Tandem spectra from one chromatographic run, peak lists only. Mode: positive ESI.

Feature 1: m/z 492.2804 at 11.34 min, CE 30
Peak	m/z (Th)	Intensity (%)
1	56.6818	80
2	72.5857	90
3	77.6944	86
4	125.0508	100
5	260.5123	75
6	458.8867	99

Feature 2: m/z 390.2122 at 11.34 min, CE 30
Peak	m/z (Th)	Intensity (%)
1	53.5234	14
2	71.0857	14
3	74.8558	12
4	90.7449	14
5	149.0231	100
6	310.8080	13

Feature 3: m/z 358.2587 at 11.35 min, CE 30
Peak	m/z (Th)	Intensity (%)
1	52.0765	74
2	88.1118	100
3	91.1422	79
4	113.4960	74
5	179.4184	82
6	289.6275	73

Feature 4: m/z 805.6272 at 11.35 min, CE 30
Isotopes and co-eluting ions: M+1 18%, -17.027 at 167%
Peak	m/z (Th)	Intensity (%)
1	86.0963	24
2	94.8677	2
3	95.0858	3
4	109.1008	3
5	146.9816	100
6	184.0730	27
7	465.2331	4
8	601.5179	32
9	623.3712	4
10	623.5013	94
11	747.4897	39

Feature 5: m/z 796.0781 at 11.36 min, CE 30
Peak	m/z (Th)	Intensity (%)
1	86.0962	3
2	184.0733	100

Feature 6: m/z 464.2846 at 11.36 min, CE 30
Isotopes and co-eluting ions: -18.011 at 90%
Peak	m/z (Th)	Intensity (%)
1	52.7422	81
2	57.0095	81
3	64.2278	87
4	74.8627	93
5	136.9892	96
6	250.9151	100

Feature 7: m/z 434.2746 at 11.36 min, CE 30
Peak	m/z (Th)	Intensity (%)
1	59.2583	100
2	59.9703	85
3	124.2369	90
4	134.5583	93
5	156.0651	92

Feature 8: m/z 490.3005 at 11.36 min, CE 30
Peak	m/z (Th)	Intensity (%)
1	65.0844	97
2	226.2236	100
3	281.7009	94
4	332.2155	90

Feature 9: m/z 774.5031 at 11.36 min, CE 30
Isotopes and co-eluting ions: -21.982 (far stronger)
Peak	m/z (Th)	Intensity (%)
1	122.1398	21
2	141.0412	21
3	164.0083	47
4	259.7117	21
5	633.4877	100
6	640.2917	24

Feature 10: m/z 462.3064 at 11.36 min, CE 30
Peak	m/z (Th)	Intensity (%)
1	174.3097	92
2	289.0562	98
3	336.0566	100

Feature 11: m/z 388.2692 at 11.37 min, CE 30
Peak	m/z (Th)	Intensity (%)
1	88.1120	100
2	164.9578	50
3	319.7150	49
4	348.4295	55

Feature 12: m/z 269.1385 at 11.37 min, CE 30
Peak	m/z (Th)	Intensity (%)
1	53.1261	87
2	65.5102	90
3	66.2152	99
4	85.5607	88
5	103.7454	86
6	107.4391	97
7	145.5282	88
8	201.1162	100
9	216.5806	100

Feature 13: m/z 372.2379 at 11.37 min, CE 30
Peak	m/z (Th)	Intensity (%)
1	88.1119	100
2	114.0775	51
3	164.1389	50
4	296.1795	50

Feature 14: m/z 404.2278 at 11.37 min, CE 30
Peak	m/z (Th)	Intensity (%)
1	51.8433	85
2	58.0937	77
3	70.8673	77
4	81.7430	80
5	88.1120	100
6	99.3445	78
7	122.2339	74
8	188.9166	77
9	207.2421	86
10	213.5420	82

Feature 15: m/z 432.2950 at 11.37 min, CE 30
Peak	m/z (Th)	Intensity (%)
1	88.1121	100
2	137.5775	38
3	145.3430	42

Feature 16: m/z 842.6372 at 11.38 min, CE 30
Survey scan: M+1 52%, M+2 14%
Peak	m/z (Th)	Intensity (%)
1	184.0731	100
2	659.5004	2
3	784.5856	7

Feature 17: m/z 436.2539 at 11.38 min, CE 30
Peak	m/z (Th)	Intensity (%)
1	71.0855	43
2	99.0435	30
3	134.1319	30
4	149.0233	100
5	189.9697	29
6	210.8990	27
7	226.9488	26

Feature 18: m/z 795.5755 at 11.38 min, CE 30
Peak	m/z (Th)	Intensity (%)
1	86.0964	4
2	146.9814	2
3	184.0731	100

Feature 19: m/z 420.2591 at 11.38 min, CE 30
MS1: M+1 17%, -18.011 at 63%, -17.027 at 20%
Peak	m/z (Th)	Intensity (%)
1	52.7118	85
2	56.8795	82
3	59.0430	91
4	92.7793	89
5	134.9683	100
6	221.9758	86

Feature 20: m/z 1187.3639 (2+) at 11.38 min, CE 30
Peak	m/z (Th)	Intensity (%)
1	184.0730	100
2	261.6676	7
3	380.2185	6
4	502.3291	15
5	504.3431	8
6	546.1672	7
7	623.5038	18
8	624.5055	8
9	747.4940	16
10	748.4973	7
11	784.5883	12
12	806.5650	25
13	807.5733	14

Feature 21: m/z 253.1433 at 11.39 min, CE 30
Peak	m/z (Th)	Intensity (%)
1	63.7544	89
2	70.3743	77
3	134.1893	78
4	180.7510	84
5	237.1850	100

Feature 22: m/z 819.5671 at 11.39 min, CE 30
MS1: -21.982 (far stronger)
Peak	m/z (Th)	Intensity (%)
1	86.0964	11
2	106.0723	3
3	127.9894	3
4	146.9817	36
5	176.9500	3
6	184.0733	100
7	614.5299	8
8	635.5002	9
9	636.5052	29
10	760.4984	12
11	819.5792	5

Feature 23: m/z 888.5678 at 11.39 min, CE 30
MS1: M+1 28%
Peak	m/z (Th)	Intensity (%)
1	146.9821	76
2	184.0737	23
3	324.9752	15
4	497.4971	16
5	553.6676	15
6	601.5208	32
7	623.4995	100
8	747.4934	79
9	760.7220	15
10	806.5701	67

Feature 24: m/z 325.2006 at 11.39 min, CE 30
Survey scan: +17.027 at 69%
Peak	m/z (Th)	Intensity (%)
1	99.3937	89
2	112.4670	96
3	126.1078	83
4	222.8181	100
5	232.7587	89

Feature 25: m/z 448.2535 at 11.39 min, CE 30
Peak	m/z (Th)	Intensity (%)
1	88.1120	100
2	89.1268	32
3	99.0435	34
4	115.8484	28
5	334.1446	38

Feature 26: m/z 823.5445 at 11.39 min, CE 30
Peak	m/z (Th)	Intensity (%)
1	86.0965	3
2	162.9562	2
3	184.0732	100
4	185.0765	13

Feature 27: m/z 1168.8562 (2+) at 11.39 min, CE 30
Peak	m/z (Th)	Intensity (%)
1	170.8399	11
2	184.0733	100
3	207.7784	11
4	418.4715	13
5	466.1128	10
6	563.4994	17
7	623.5005	20
8	733.8220	10
9	747.5016	15
10	806.5667	17

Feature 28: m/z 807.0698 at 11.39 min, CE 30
Peak	m/z (Th)	Intensity (%)
1	86.0963	23
2	95.0853	3
3	109.1011	2
4	146.9817	100
5	184.0732	4
6	465.2356	4
7	601.5192	22
8	602.5219	9
9	623.5012	65
10	624.5043	31
11	747.4935	26
12	748.4947	13

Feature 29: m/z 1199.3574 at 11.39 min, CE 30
Peak	m/z (Th)	Intensity (%)
1	146.9820	100
2	184.0733	15
3	318.8925	11
4	601.5201	17
5	623.4998	74
6	624.5029	47
7	747.4935	49
8	748.5014	20
9	806.3987	12
10	806.5591	56
11	807.5701	24

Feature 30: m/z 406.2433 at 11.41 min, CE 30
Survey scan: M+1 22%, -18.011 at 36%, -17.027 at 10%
Peak	m/z (Th)	Intensity (%)
1	68.0655	74
2	88.1120	100
3	130.9892	64
4	301.6921	62

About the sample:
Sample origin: Caenorhabditis elegans
Mass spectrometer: Thermo Orbitrap ID-X Tribrid
Material: whole worms (day 1 adults)
Genotype: osm-8(dr170) mutant
Time: day 1 adult
Medium: NGM plates with OP50, 51 mM NaCl
Method: positive mode lipidomics, C18
This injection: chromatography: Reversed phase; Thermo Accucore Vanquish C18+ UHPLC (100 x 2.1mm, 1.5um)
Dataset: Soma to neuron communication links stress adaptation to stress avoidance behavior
